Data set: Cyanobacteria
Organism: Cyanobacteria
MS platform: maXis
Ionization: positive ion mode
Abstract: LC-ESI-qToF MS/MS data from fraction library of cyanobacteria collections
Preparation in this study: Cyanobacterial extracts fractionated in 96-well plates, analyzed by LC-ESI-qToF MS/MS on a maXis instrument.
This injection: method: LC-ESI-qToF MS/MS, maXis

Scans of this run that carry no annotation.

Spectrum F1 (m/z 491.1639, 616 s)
**Vs (> 50 %)** 489.2498, 489.3465, 489.4229
**S (20–50 %)** 128.9532, 158.9672, 169.0389, 212.0483, 216.9235, 218.1267, 276.9325, 291.2214, 306.1830, 311.2979, 341.1882, 366.1661, 369.1305, 409.3310, 410.3179, 413.2695, 414.2733, 425.2433, 449.3446, 463.0851, 473.3321, 478.5411, 488.3333, 488.3957, 488.8190

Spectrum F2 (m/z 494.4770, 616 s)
**Vs (> 50 %)** 226.9521
**S (20–50 %)** 135.1162, 144.0720, 158.9601, 166.0890, 172.1281, 203.9068, 210.1104, 241.1955, 262.8598, 268.2977, 283.2616, 295.1790, 356.9142, 362.9250, 379.7941, 403.1411, 419.3183, 443.3403, 447.3209, 453.2151, 453.7701, 455.1358, 459.3098, 467.3059, 492.2516, 492.4012, 492.5500

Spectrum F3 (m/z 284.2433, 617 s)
**Vs (> 50 %)** 137.1313, 192.0818, 217.0720, 266.2788, 275.0833

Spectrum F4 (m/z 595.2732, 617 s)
**Vs (> 50 %)** 170.0875, 177.0921, 178.0439, 525.2748
**S (20–50 %)** 123.9431, 133.0862, 139.0720, 153.0837, 165.1237, 209.0734, 226.9469, 252.8784, 264.2359, 284.9116, 331.1869, 337.0498, 370.1196, 388.8547, 390.9811, 425.2044, 452.2752, 488.8752, 511.2731, 526.2825, 532.2795, 576.4876, 592.8745, 593.4044

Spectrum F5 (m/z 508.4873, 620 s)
**Vs (> 50 %)** 151.1476, 221.1367, 226.9429, 270.3235, 304.9611, 345.1976, 346.3483, 369.2057, 371.1582, 445.3734, 453.7877, 499.3449, 506.5023, 506.5695
**S (20–50 %)** 128.1361, 173.0772, 174.0839, 200.1063, 222.0193, 243.0657, 247.1621, 267.2886, 283.2586, 327.1909, 442.2606, 461.2100, 505.3459, 506.3456

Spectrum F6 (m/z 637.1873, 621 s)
**Vs (> 50 %)** 158.9602, 226.9500, 362.9202, 430.9133, 578.2849
**S (20–50 %)** 121.1044, 227.9196, 265.9438, 278.2844, 294.9404, 311.1321, 362.9700, 364.9440, 378.2299, 397.3103, 432.9291, 449.2345, 478.2310, 478.2831, 497.5284, 498.8998, 504.2557, 521.2183, 561.2889, 579.2967, 618.6252, 619.2823, 635.4635

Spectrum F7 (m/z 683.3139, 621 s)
**Vs (> 50 %)** 226.9508, 681.3220, 681.4294
**S (20–50 %)** 209.0364, 274.1474, 283.2622, 341.1910, 365.2481, 385.0948, 405.0138, 407.1309, 412.7998, 448.2608, 466.5201, 475.4631, 495.2852, 501.2323, 556.3915, 580.2898, 582.2970, 590.2817, 613.3391, 645.4634, 661.5641, 662.4703, 679.4551, 681.3911, 681.4850

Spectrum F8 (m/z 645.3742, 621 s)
**Vs (> 50 %)** 109.0631, 161.0584, 226.9493, 268.1516, 289.9148, 313.2658, 383.3358, 451.2179, 576.4315, 577.3995
**S (20–50 %)** 173.1245, 217.0841, 295.2651, 299.1757, 353.1321, 357.1593, 363.2127, 374.8746, 403.9413, 437.9156, 459.3875, 489.2811, 521.2338, 524.4733, 559.0464, 642.4443, 642.9249, 643.5305

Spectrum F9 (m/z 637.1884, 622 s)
**Vs (> 50 %)** 158.9661, 226.9502, 362.9281, 430.9100, 563.2613, 569.3173, 578.2911, 579.2917, 635.4723
**S (20–50 %)** 251.2489, 265.9698, 363.9362, 432.9167, 463.2211, 477.2299, 491.2417, 498.8968, 550.2548, 578.0905, 587.2811, 615.9050, 619.2976, 634.4482, 635.3309, 635.4341
**M (5–20 %)** 172.0632, 255.2227, 358.2658

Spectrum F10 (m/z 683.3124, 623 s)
**Vs (> 50 %)** 594.3238, 681.3285
**S (20–50 %)** 163.1383, 183.2081, 226.9524, 264.9227, 283.2690, 369.3552, 375.2215, 491.2285, 493.2563, 494.2548, 495.2676, 566.2864, 575.2738, 593.3062, 621.2944, 640.4553, 663.3179, 681.4153, 681.4524
**M (5–20 %)** 128.9483, 133.0842, 162.9452, 184.1006, 503.2319, 571.0412, 680.4646

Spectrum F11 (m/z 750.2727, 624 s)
**Vs (> 50 %)** 709.3781, 710.3806, 711.3796
**S (20–50 %)** 712.3813
**M (5–20 %)** 713.3892
**W (≤ 5 %)** 141.0952, 155.1589, 226.9446, 247.1434, 299.1893, 363.0987, 423.3525, 430.9163, 474.9337, 475.1201, 479.0882, 653.3217, 663.1154, 683.4293, 693.3447, 694.3560, 695.3478, 703.5201, 705.3685, 709.2952, 711.5201, 714.3951, 747.5635

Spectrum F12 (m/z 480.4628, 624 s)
**Vs (> 50 %)** 156.0823, 188.1042, 190.1236, 242.2784, 243.2829, 254.2828, 282.3151, 316.1888, 441.2946, 442.2890, 477.2233, 477.7651
**S (20–50 %)** 126.1304, 134.9615, 211.0838, 227.2621, 228.2664, 239.1573, 268.0341, 270.3144, 343.0052, 391.1824, 396.1250, 451.3665, 458.9311, 464.5151, 465.2013, 477.2929

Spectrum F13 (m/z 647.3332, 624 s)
**Vs (> 50 %)** 335.1814, 391.2092
**S (20–50 %)** 226.9484, 313.2754, 645.4895
**M (5–20 %)** 109.1025, 158.9638, 187.0904, 243.9413, 259.2531, 283.2687, 306.8961, 315.2801, 335.3174, 336.1851, 392.2199, 446.8840, 479.3408, 561.1558, 563.3569, 570.1995, 586.5118, 611.9323, 643.5182, 643.6159, 644.3632, 644.5198, 645.3807

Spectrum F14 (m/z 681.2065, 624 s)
**Vs (> 50 %)** 594.3120
**S (20–50 %)** 493.2559, 547.2758, 565.2776, 579.2913, 595.3187, 678.4654, 679.3953, 679.4598
**M (5–20 %)** 177.1161, 206.1123, 210.1396, 228.1358, 229.0745, 265.0844, 337.2037, 351.2312, 381.1259, 395.2780, 403.1065, 423.1519, 487.3373, 523.2979, 532.3170, 547.4069, 576.2544, 593.2854, 633.3142

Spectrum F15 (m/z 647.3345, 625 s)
**Vs (> 50 %)** 335.1806
**S (20–50 %)** 336.1853, 391.2078
**M (5–20 %)** 103.0756, 104.9629, 153.0567, 169.0978, 231.1770, 243.9349, 313.2695, 314.2722, 337.1806, 373.1848, 392.2090, 393.2058, 395.1670, 442.8773, 447.9038, 478.2346, 582.2640, 590.4348, 603.0880, 611.9154, 644.4792, 645.3787, 645.4352, 645.4897, 645.6338

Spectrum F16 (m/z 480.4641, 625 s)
**Vs (> 50 %)** 254.2836, 464.5120
**S (20–50 %)** 103.0352, 131.0831, 154.9928, 166.0892, 175.0907, 177.1081, 180.0703, 226.9561, 227.1000, 268.2653, 270.3322, 275.1627, 282.3082, 292.2568, 343.2150, 371.8023, 373.0925, 413.2598, 415.2442, 423.2089, 433.0569, 437.2075, 441.2991, 442.3106, 474.3221, 478.2737

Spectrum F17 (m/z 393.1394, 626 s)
**Vs (> 50 %)** 149.0226, 150.0317, 172.1308, 226.9522, 268.9632
**S (20–50 %)** 121.0823, 157.0931, 167.0290, 233.2278, 237.1152, 239.1756

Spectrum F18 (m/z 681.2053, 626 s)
**Vs (> 50 %)** 226.9530, 574.2445, 635.3082, 679.3961
**S (20–50 %)** 139.0323, 140.0806, 178.0520, 200.9543, 299.1982, 327.2267, 371.1772, 403.1254, 425.2909, 433.2308, 447.8896, 449.2592, 533.2582, 547.3599, 579.3054, 587.2489, 597.0148, 615.3511, 623.3087, 647.5285, 677.4738, 678.4045, 678.4693, 679.4825

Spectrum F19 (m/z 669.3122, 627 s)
**Vs (> 50 %)** 339.1512
**S (20–50 %)** 158.9608, 226.9518, 301.2052, 311.2843, 373.1968, 469.9235, 667.4105
**M (5–20 %)** 135.0400, 201.0926, 249.1807, 261.1724, 277.1753, 284.9590, 294.9420, 322.1964, 340.1579, 351.2298, 378.9652, 395.1829, 413.1894, 414.2597, 566.9018, 579.4349, 593.2756, 603.5378, 623.2990, 665.4348

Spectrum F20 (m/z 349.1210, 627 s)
**Vs (> 50 %)** 160.9194, 188.1260, 217.0399, 227.1990, 277.1766, 279.1977, 287.2240, 333.3126, 346.1927, 347.1586, 347.2338, 347.2659

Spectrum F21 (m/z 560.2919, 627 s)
**Vs (> 50 %)** 557.4368
**S (20–50 %)** 282.0913, 558.4408
**M (5–20 %)** 89.0305, 133.0841, 139.0698, 163.1177, 173.0772, 217.1631, 218.9171, 226.9487, 264.0827, 268.9698, 283.0993, 300.1089, 341.1062, 351.0969, 353.2314, 427.2877, 452.1699, 502.3640, 515.3077, 544.5057, 545.5228, 549.3264, 551.3709, 557.5602, 558.3740

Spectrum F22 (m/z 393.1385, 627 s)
**Vs (> 50 %)** 113.0215, 115.0763, 149.0216, 150.0244, 163.1457, 326.2126, 360.1094, 390.2501, 391.1075, 391.1998, 391.3239

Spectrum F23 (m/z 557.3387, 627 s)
**Vs (> 50 %)** 264.0840, 282.0970, 554.3715
**S (20–50 %)** 107.9655, 158.9591, 162.9374, 208.0535, 226.9532, 236.1879, 265.0811, 265.9597, 280.0818, 283.0978, 361.1410, 371.2252, 393.3775, 404.9974, 427.2917, 430.9106, 483.5319, 493.2719, 508.3264, 515.3218, 554.5760, 555.2088, 555.3044, 555.3839, 555.4218

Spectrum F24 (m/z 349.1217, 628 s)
**Vs (> 50 %)** 318.1772, 347.1666, 347.2180
**S (20–50 %)** 97.0985, 160.1281, 183.1651, 201.0281, 221.0720, 278.8990, 283.1787, 307.2662, 313.0833, 347.1289, 347.2535

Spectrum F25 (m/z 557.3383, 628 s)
**Vs (> 50 %)** 221.1341, 251.1292, 282.0997, 432.2756, 485.7975, 514.3476, 554.8658, 555.3951, 557.3452
**S (20–50 %)** 152.0151, 164.0648, 257.2486, 264.0815, 283.0481, 288.9164, 352.8978, 353.1104, 357.1296, 371.2273, 384.3223, 385.1693, 443.7229, 491.4099, 516.3757, 520.3170, 527.3713, 554.3602, 555.4358

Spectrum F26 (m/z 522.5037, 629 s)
**Vs (> 50 %)** 177.0480, 270.3123, 271.3192, 320.8637, 464.5126, 503.3098, 520.3208, 520.5803
**S (20–50 %)** 137.1573, 226.9489, 247.2127, 268.2562, 268.9508, 272.3257, 285.0906, 324.3616, 393.2125, 455.3127, 479.2721, 481.5180, 488.3227, 498.1551, 519.3297, 519.3985, 522.4971

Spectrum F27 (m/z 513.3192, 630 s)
**Vs (> 50 %)** 116.0498, 195.1028, 198.0796, 238.0645, 239.0668, 316.2425, 318.7846, 381.2898, 423.1282, 425.1525, 441.6759, 471.1003, 471.3825, 477.7878, 510.5842, 511.3585
**S (20–50 %)** 208.0626, 226.9534, 231.0850, 243.1251, 243.9461, 279.0986, 306.8976, 309.1842, 441.1826, 443.8028, 468.9951, 510.2630

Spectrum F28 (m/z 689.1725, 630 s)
**Vs (> 50 %)** 158.9645, 375.2471, 579.2905, 587.2583, 598.2486, 601.2885, 687.3217, 687.4984
**S (20–50 %)** 135.1167, 158.9294, 221.0099, 226.9472, 272.0893, 274.1676, 294.9476, 332.0758, 357.2087, 415.8903, 421.2189, 523.2095, 557.4056, 582.4289, 597.2428, 600.9025, 603.2921, 608.3883, 657.2805, 686.4364

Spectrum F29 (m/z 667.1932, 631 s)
**Vs (> 50 %)** 593.2735, 594.2771
**S (20–50 %)** 465.2299, 480.2489, 503.2458, 549.2869
**M (5–20 %)** 158.9635, 421.2323, 466.2318, 467.2451, 479.2420, 481.2620, 491.2112, 502.2384, 504.2437, 550.2857, 551.2900, 557.2563, 575.2639, 576.2648, 580.2969, 595.2747, 607.2878, 608.2927, 609.3004, 635.2855, 636.2925, 663.4203

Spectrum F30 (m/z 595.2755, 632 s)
**Vs (> 50 %)** 155.0676, 177.1112, 184.8895, 226.9500, 252.8730, 276.1976, 295.1357, 295.2212, 347.2718, 385.2399, 462.1517, 509.3018, 547.2832, 565.8852, 592.5439, 593.4282
**S (20–50 %)** 187.1371, 210.9918, 243.1159, 254.8767, 294.9375, 317.2022, 509.2568, 509.3422, 526.2952, 551.6107, 592.6321, 593.2909

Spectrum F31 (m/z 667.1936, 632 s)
**Vs (> 50 %)** 593.2751, 665.3318
**S (20–50 %)** 226.9519, 465.2250, 503.2396, 549.2864, 559.2742, 575.2620, 594.2755, 607.2908
**M (5–20 %)** 158.9599, 362.9266, 430.9124, 449.2761, 480.2548, 481.2520, 502.2337, 504.2442, 550.2839, 560.2750, 580.3085, 595.2833, 603.2595, 608.2964, 609.3159, 635.2831, 636.2814, 664.4268

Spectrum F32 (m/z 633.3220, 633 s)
**Vs (> 50 %)** 158.9633, 226.9498, 362.9239, 405.2250, 430.9128
**S (20–50 %)** 135.0843, 212.0365, 253.0756, 277.2171, 303.1403, 340.0092, 349.1971, 350.1987, 441.2998, 498.9052, 563.3463, 579.2784, 618.4370, 630.4197, 630.4941
**M (5–20 %)** 145.1134, 171.0627, 212.1466, 285.2432, 339.2098, 404.9905, 536.8314, 629.4509

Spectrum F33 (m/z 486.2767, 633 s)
**Vs (> 50 %)** 208.0557, 483.5322
**S (20–50 %)** 209.0667, 215.0839, 216.9321, 263.0770, 285.9582, 297.2349, 320.3285, 353.1290, 468.4612, 477.3358, 483.2679, 484.5402
**M (5–20 %)** 153.1212, 202.0847, 226.9479, 255.3089, 265.9571, 319.1508, 331.1881, 338.1406, 351.1636, 425.3168, 444.3061, 476.8229, 484.2614, 484.3824

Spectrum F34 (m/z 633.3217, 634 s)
**Vs (> 50 %)** 226.9473, 349.1963, 405.2228, 430.9124
**S (20–50 %)** 99.0492, 123.1161, 150.1282, 158.9603, 279.2210, 350.2013, 362.9250, 449.1076, 630.3831, 630.4753, 631.4474, 631.4890
**M (5–20 %)** 226.9753, 294.9641, 304.1519, 306.9832, 354.1383, 360.8689, 427.2877, 486.3801, 498.9021, 507.3087, 566.8924, 630.2831

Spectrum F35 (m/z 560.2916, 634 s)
**Vs (> 50 %)** 282.0929
**S (20–50 %)** 283.0912, 557.4271
**M (5–20 %)** 158.9616, 177.9114, 184.8869, 213.9991, 226.9502, 231.0331, 232.0391, 237.0878, 265.0779, 311.1389, 315.1352, 357.1402, 391.1172, 393.1682, 423.2623, 425.2049, 446.8923, 453.2198, 486.3406, 491.3912, 534.7436, 541.4409, 557.3134, 558.4396, 558.5803

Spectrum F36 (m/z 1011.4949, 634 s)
**Vs (> 50 %)** 685.4594, 699.4385, 700.4478
**S (20–50 %)** 141.1283, 158.9666, 165.1280, 175.9608, 203.1350, 210.0357, 226.9511, 230.0361, 276.9613, 291.1932, 329.9681, 335.2193, 349.1926, 471.3628, 492.1810, 501.3869, 522.5891, 523.5993, 526.3154, 638.8945, 709.2419, 911.5090
**M (5–20 %)** 175.1277, 278.9817, 602.4044

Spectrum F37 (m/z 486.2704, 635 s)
**Vs (> 50 %)** 208.0553
**M (5–20 %)** 113.0659, 156.1320, 206.0436, 209.0622, 210.0630, 213.1094, 217.1074, 226.9472, 227.1181, 232.1444, 249.0834, 259.0769, 281.9407, 283.3222, 286.2536, 381.1491, 390.8596, 401.2700, 441.3614, 442.2892, 443.2822, 450.2384, 466.3478, 481.8271, 483.5302, 484.2662, 484.5346

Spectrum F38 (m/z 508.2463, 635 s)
**Vs (> 50 %)** 230.0374
**S (20–50 %)** 158.9590, 188.1067, 215.0909, 239.1447, 341.2676, 347.1334, 437.2309, 441.2909, 505.3201, 506.3261
**M (5–20 %)** 109.1107, 125.1021, 167.0752, 168.0643, 185.0762, 186.0737, 243.1244, 271.1407, 351.3800, 371.1310, 442.2987, 443.3106, 463.3745, 476.2566, 478.2344, 505.4444, 506.5568

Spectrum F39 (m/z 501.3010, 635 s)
**Vs (> 50 %)** 226.9495
**S (20–50 %)** 158.9607, 362.9211
**M (5–20 %)** 52.0014, 155.0621, 212.1053, 215.1298, 217.1219, 221.1335, 222.1170, 226.2491, 232.1260, 249.1083, 265.9595, 276.1327, 283.2048, 284.1666, 284.2102, 290.1447, 320.8689, 383.1442, 385.2346, 457.1930, 469.2609, 484.4464, 498.2635, 499.3673, 499.5890

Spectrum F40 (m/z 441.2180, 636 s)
**Vs (> 50 %)** 438.2384, 439.2779, 439.3150
**S (20–50 %)** 173.0744, 201.0445, 275.0966, 299.1649, 333.8502, 364.0848, 368.7735, 371.1578, 379.3562, 399.1997, 401.2776, 403.0134, 407.4514, 421.3320, 425.3074, 439.2233, 439.4277

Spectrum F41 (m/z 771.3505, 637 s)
**Vs (> 50 %)** 226.9493, 430.9064
**S (20–50 %)** 158.9619, 362.9230, 498.9016, 566.8855, 634.8703, 769.4313
**M (5–20 %)** 108.1074, 155.9931, 160.9652, 257.0765, 315.1784, 364.9407, 379.0746, 384.0925, 388.1862, 409.3507, 443.0780, 464.9149, 470.3752, 470.9493, 489.1278, 507.1172, 567.9603, 605.9125, 705.4916, 758.5920

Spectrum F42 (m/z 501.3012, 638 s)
**Vs (> 50 %)** 226.9505
**M (5–20 %)** 144.0728, 158.9649, 160.9655, 184.8866, 187.0694, 217.1039, 228.9579, 229.1416, 239.0937, 276.1389, 308.1186, 331.0627, 362.9273, 367.1989, 375.2779, 376.2563, 388.8655, 430.9184, 437.2346, 438.2353, 442.2917, 459.2825, 463.3596, 466.7924, 468.7969, 499.3847, 501.3051

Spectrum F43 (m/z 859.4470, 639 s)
**Vs (> 50 %)** 441.2959
**S (20–50 %)** 442.3013
**M (5–20 %)** 226.9535, 336.1353, 362.9211, 442.3846, 443.3014, 483.2146, 495.1673, 522.5940, 523.6000, 587.9028, 660.7989, 719.4852, 856.4767, 857.6768
**W (≤ 5 %)** 158.9598, 175.0336, 249.1378, 250.8777, 330.1683, 388.8482, 423.2191, 508.5889, 634.8799, 667.2491, 757.6072, 817.6893

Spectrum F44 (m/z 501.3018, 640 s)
**Vs (> 50 %)** 226.9509
**S (20–50 %)** 158.9639, 362.9311, 437.2339, 501.3056
**M (5–20 %)** 177.1219, 192.1432, 203.1327, 227.9597, 228.9552, 249.1093, 262.1935, 275.1273, 291.2314, 294.9483, 375.2523, 388.8452, 396.0666, 399.2608, 430.9104, 441.2893, 456.8343, 459.2179, 459.6528, 496.3184, 498.5452, 499.3996, 499.7910

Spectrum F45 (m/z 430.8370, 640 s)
**Vs (> 50 %)** 226.9508
**S (20–50 %)** 158.9606, 429.3151
**M (5–20 %)** 141.1641, 146.9094, 184.8874, 251.1957, 289.0656, 309.2718, 311.2977, 312.2963, 314.2995, 320.8593, 346.7826, 361.1950, 375.1939, 377.7896, 415.2472, 428.2889, 429.1757, 429.2562
**W (≤ 5 %)** 362.9330

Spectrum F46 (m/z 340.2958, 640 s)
**Vs (> 50 %)** 193.1402, 275.1603, 338.1772, 338.3152

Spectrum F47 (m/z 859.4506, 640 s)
**Vs (> 50 %)** 441.2959
**S (20–50 %)** 442.3005
**M (5–20 %)** 226.9503, 443.3034, 522.5935, 523.5978, 583.8755
**W (≤ 5 %)** 230.0458, 265.9637, 304.9897, 308.8835, 379.1909, 381.2240, 419.0901, 430.9904, 431.9037, 439.2845, 439.3291, 440.9697, 441.2538, 465.1853, 494.9142, 673.9311, 721.6584, 728.7819, 770.8848, 795.6090, 855.6080

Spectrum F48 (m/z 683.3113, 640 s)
**Vs (> 50 %)** 158.9596, 215.0693, 226.9526, 269.9668, 339.2208, 377.1556, 380.2572, 393.1716, 407.1999, 532.9521, 576.4039, 613.3397, 680.4794
**S (20–50 %)** 150.1199, 209.0368, 252.8794, 257.1436, 267.1267, 378.1803, 382.1997, 385.1267, 466.2416, 551.3351, 612.4789, 614.3614, 616.2623, 641.4033, 643.2959

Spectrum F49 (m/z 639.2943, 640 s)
**Vs (> 50 %)** 123.0833, 129.9923, 147.0807, 176.0932, 244.1191, 246.1191, 284.2783, 301.1718, 303.1438, 315.2244, 332.2246, 363.9342, 386.2560, 427.8525, 436.9468, 443.9246, 446.8767, 463.0077, 499.2217, 569.3069, 600.2981, 618.6102, 623.5988, 635.4644, 636.3754, 636.4763
**S (20–50 %)** 158.9646, 439.1498

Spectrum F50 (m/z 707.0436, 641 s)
**Vs (> 50 %)** 226.9496
**S (20–50 %)** 145.1033, 228.9509, 234.9021, 251.1066, 297.0789, 357.0574, 357.2011, 362.9279, 363.9293, 404.9052, 430.9118, 433.9725, 435.0343, 441.2918, 442.8967, 446.1059, 447.0975, 454.2581, 499.9273, 523.2429, 636.8439, 641.8398, 649.7888, 669.4700, 670.4828, 703.9261, 705.3522

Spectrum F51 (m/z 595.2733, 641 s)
**Vs (> 50 %)** 129.9873, 173.0776, 226.9471, 250.1647, 275.1991, 282.2714, 294.9400, 357.0837, 389.8531, 391.2333, 391.9341, 422.7097, 441.3074, 456.8317, 464.1759, 469.2482, 470.7925, 473.4255, 525.2869, 528.2936, 536.2260, 547.8488, 554.3651, 562.3674, 575.5998, 593.2781, 593.3328, 593.5001
